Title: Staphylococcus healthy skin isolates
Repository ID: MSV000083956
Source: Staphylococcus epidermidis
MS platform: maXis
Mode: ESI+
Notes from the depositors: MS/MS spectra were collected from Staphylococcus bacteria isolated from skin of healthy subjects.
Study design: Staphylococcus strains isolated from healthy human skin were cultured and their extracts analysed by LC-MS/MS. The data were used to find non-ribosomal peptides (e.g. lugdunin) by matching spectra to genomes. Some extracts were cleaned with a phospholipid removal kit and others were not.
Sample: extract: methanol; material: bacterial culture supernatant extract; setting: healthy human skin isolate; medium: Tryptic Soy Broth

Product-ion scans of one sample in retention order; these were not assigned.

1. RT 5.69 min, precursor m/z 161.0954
strong (>30%): 161.097
medium (5-30%): 114.092

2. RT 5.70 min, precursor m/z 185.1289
strong (>30%): 132.970 162.084 185.129

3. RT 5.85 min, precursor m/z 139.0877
strong (>30%): 102.941 120.047
medium (5-30%): 133.791

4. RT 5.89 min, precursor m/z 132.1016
strong (>30%): 132.101
weak (<5%): 132.127

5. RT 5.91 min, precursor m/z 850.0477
strong (>30%): 807.998
medium (5-30%): 164.940 236.964 268.126 274.181 299.930 328.027 341.908 367.153 383.130 413.226 426.779 429.956 431.954 437.189 464.110 472.936 515.989 543.951 563.951 637.265 654.327 655.979 675.763 675.929 676.013 676.988 677.983 695.991 756.834 769.778 801.145 807.611 807.899 808.994 841.440

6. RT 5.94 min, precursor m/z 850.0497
strong (>30%): 807.995 850.045
medium (5-30%): 142.950 175.977 196.979 217.036 227.919 228.914 231.080 248.901 270.196 271.120 299.937 338.943 341.913 359.956 368.979 378.079 407.184 411.953 433.017 434.197 446.135 531.170 543.963 553.209 563.996 564.947 675.924 675.995 679.998 693.986 787.236 807.909 808.070 809.020

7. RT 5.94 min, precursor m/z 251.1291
strong (>30%): 133.053 138.060 193.113 194.131 249.188
medium (5-30%): 101.057 195.115 211.144 233.115

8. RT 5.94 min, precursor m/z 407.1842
strong (>30%): 407.182
medium (5-30%): 113.133 208.893 221.115 233.127 272.170 294.239 309.247 339.073 369.137

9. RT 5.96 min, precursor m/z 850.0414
strong (>30%): 808.002
medium (5-30%): 173.992 195.095 231.077 235.150 249.907 253.144 256.946 265.937 267.986 286.119 287.142 296.930 302.110 317.912 327.955 348.962 350.975 359.928 411.948 431.953 452.949 472.941 543.943 563.945 565.986 583.995 607.317 696.007 807.809 807.908 808.967 809.015 810.005 830.909 847.976

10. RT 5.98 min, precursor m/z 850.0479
strong (>30%): 808.003 809.005 850.037
medium (5-30%): 103.136 106.058 130.045 175.960 231.083 235.967 237.164 245.934 270.161 297.967 299.927 319.941 328.970 403.956 437.172 449.010 451.956 471.284 484.217 487.080 518.773 550.965 551.497 566.944 638.758 655.966 656.885 675.984 695.950 807.861 807.921 808.921 810.022

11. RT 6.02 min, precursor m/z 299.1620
strong (>30%): 103.080 244.209 245.106 257.244 279.235 297.241

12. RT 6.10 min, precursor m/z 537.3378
strong (>30%): 537.343
medium (5-30%): 164.928 192.038 194.117 196.101 200.102 209.082 211.057 225.053 253.086 267.193 269.168 296.180 325.884 332.154 338.836 358.807 361.031 447.003 492.513 493.337 504.289

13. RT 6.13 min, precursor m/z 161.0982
strong (>30%): 161.097
medium (5-30%): 114.090 120.076

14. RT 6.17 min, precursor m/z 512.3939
strong (>30%): 255.230 312.294 512.397
medium (5-30%): 129.093 159.118 177.112 202.127 233.172 245.108 246.126 255.188 256.237 270.089 272.267 301.152 302.009 313.293 348.222 360.189 419.729 437.062 443.246 451.105 472.283
weak (<5%): 234.136 235.068 271.139 296.859 297.072 313.264 356.310

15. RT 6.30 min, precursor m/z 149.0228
strong (>30%): 149.021
medium (5-30%): 132.104

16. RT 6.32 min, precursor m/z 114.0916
strong (>30%): 114.089
medium (5-30%): 113.968

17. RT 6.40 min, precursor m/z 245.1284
strong (>30%): 181.095 245.125
medium (5-30%): 86.952 180.984

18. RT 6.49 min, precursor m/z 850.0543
strong (>30%): 808.002
medium (5-30%): 197.122 222.878 228.936 245.940 248.906 256.964 261.963 288.959 291.116 299.094 301.072 359.897 381.963 404.689 411.921 432.951 451.936 481.977 523.963 527.040 543.175 582.814 591.327 592.993 628.023 635.960 657.972 675.994 791.983 808.900 808.964 809.028 823.207 847.917 850.057

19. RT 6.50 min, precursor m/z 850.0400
strong (>30%): 808.006 808.998 850.043
medium (5-30%): 105.079 218.068 232.928 234.950 245.933 286.149 299.265 299.932 329.989 358.926 394.820 417.138 440.949 450.785 472.948 525.283 543.803 551.499 556.415 558.756 563.964 618.377 635.945 654.157 675.984 677.952 695.994 720.760 792.275 807.217 808.911 833.969 847.347

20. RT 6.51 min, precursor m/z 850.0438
strong (>30%): 807.995 850.038
medium (5-30%): 149.945 201.122 217.112 246.912 248.913 252.928 299.254 299.915 324.925 344.925 355.187 389.948 409.957 416.768 432.915 437.199 442.992 451.932 509.950 563.977 585.656 652.053 655.870 655.912 655.963 658.587 675.870 675.991 693.996 696.024 807.822 808.988 809.996 824.823

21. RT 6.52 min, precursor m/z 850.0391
strong (>30%): 807.982
medium (5-30%): 176.001 227.920 233.075 236.925 247.917 248.916 329.184 335.202 339.951 340.933 347.919 359.940 381.150 431.861 431.950 441.890 451.890 462.015 516.481 523.952 535.183 543.972 551.472 563.975 565.491 596.998 624.590 655.945 725.059 805.009 807.888 808.901 808.997 847.474 848.375

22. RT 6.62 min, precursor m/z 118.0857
strong (>30%): 118.086
medium (5-30%): 118.062

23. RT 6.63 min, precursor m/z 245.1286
strong (>30%): 120.081 154.074 161.998 165.112 195.038 226.180

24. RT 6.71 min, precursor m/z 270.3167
strong (>30%): 270.314
medium (5-30%): 102.034

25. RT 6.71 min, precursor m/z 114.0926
strong (>30%): 114.091

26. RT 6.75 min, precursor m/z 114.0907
strong (>30%): 114.092
medium (5-30%): 97.061

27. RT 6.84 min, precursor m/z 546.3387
strong (>30%): 263.047 319.113 375.174 431.234 487.294
medium (5-30%): 264.048 320.108 376.177 432.232 432.261 487.212 488.303 489.277 509.262 509.287
weak (<5%): 177.094 275.826 338.128 430.936

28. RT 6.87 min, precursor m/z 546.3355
strong (>30%): 319.109 375.173 487.295 488.298
medium (5-30%): 263.045 320.108 376.179 431.235 432.238 489.308

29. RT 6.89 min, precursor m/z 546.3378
strong (>30%): 263.046 375.169 431.235 487.300 488.302
medium (5-30%): 319.112 320.115 375.230 376.171 432.261 509.255
weak (<5%): 264.047 319.157 487.151 489.307

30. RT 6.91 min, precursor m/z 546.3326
strong (>30%): 263.050 319.104 375.175 487.247 487.294 488.306
medium (5-30%): 193.012 244.090 261.118 263.159 264.051 266.054 320.118 337.116 369.219 375.093 375.239 376.173 377.171 431.240 432.204 487.182 489.315 491.745 509.304
weak (<5%): 488.201 521.949 544.386

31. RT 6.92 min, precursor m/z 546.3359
strong (>30%): 375.168 487.293 488.297
medium (5-30%): 119.083 176.045 200.901 263.015 263.048 264.042 319.064 319.108 320.118 337.121 351.173 371.981 376.169 393.122 431.233 432.228 432.258 489.297 495.113 505.305 543.326
weak (<5%): 274.102 375.110 376.123

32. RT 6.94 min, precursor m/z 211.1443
strong (>30%): 211.140
medium (5-30%): 154.054 183.153
weak (<5%): 98.039 98.060 155.147 183.119 195.056

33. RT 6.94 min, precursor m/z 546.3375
strong (>30%): 263.045 319.106 375.166 376.155 377.173 431.237 487.281
medium (5-30%): 119.071 229.158 251.139 264.060 299.144 320.118 347.164 373.016 373.947 375.015 414.735 449.240 468.678 487.177 487.200 488.282 488.315 489.296 489.910
weak (<5%): 323.678

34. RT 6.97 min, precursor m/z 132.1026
strong (>30%): 132.102
medium (5-30%): 103.058

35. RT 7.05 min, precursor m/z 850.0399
strong (>30%): 451.960 807.991
medium (5-30%): 137.101 200.998 238.949 247.929 287.025 297.952 327.970 339.205 339.957 340.959 363.973 370.350 417.145 431.931 445.090 449.970 471.931 471.961 483.984 524.943 533.985 544.968 552.480 563.940 563.970 578.698 638.996 655.970 656.916 676.004 805.137 808.815 808.974 847.581

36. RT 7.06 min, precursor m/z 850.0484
strong (>30%): 808.001 808.992
medium (5-30%): 183.129 220.269 227.884 232.919 233.903 247.927 292.895 297.935 339.944 342.935 346.243 368.184 410.916 415.246 451.936 461.989 498.455 523.943 543.913 543.972 551.507 563.974 565.257 574.020 613.362 616.822 675.978 713.220 807.446 807.828 807.896 810.007 813.310 848.512

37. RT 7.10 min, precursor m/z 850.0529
strong (>30%): 807.993 809.014
medium (5-30%): 149.955 232.918 236.956 243.140 254.965 297.940 299.928 324.918 339.938 340.885 341.906 345.996 354.278 359.925 373.913 439.998 471.894 480.015 522.308 523.882 543.954 551.491 553.955 581.989 604.687 605.044 637.211 654.421 655.978 675.975 807.867 809.950 810.013 812.829

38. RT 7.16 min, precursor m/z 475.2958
strong (>30%): 251.046 252.049 307.116 363.165 364.169 419.218 419.245
medium (5-30%): 197.124 217.062 250.123 262.841 305.097 307.947 357.146 363.130 416.072 420.287 421.240 461.044

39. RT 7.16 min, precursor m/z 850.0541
strong (>30%): 675.986 808.004 850.045
medium (5-30%): 228.912 236.957 247.196 250.915 291.924 297.925 299.935 302.118 310.176 328.924 357.946 361.151 413.266 461.292 472.952 480.011 481.744 519.208 563.944 565.771 612.886 650.905 655.994 676.807 676.990 772.782 807.904 807.953 808.995 810.020

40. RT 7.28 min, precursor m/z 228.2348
strong (>30%): 228.235
medium (5-30%): 181.096 183.111 199.158 210.230 211.112
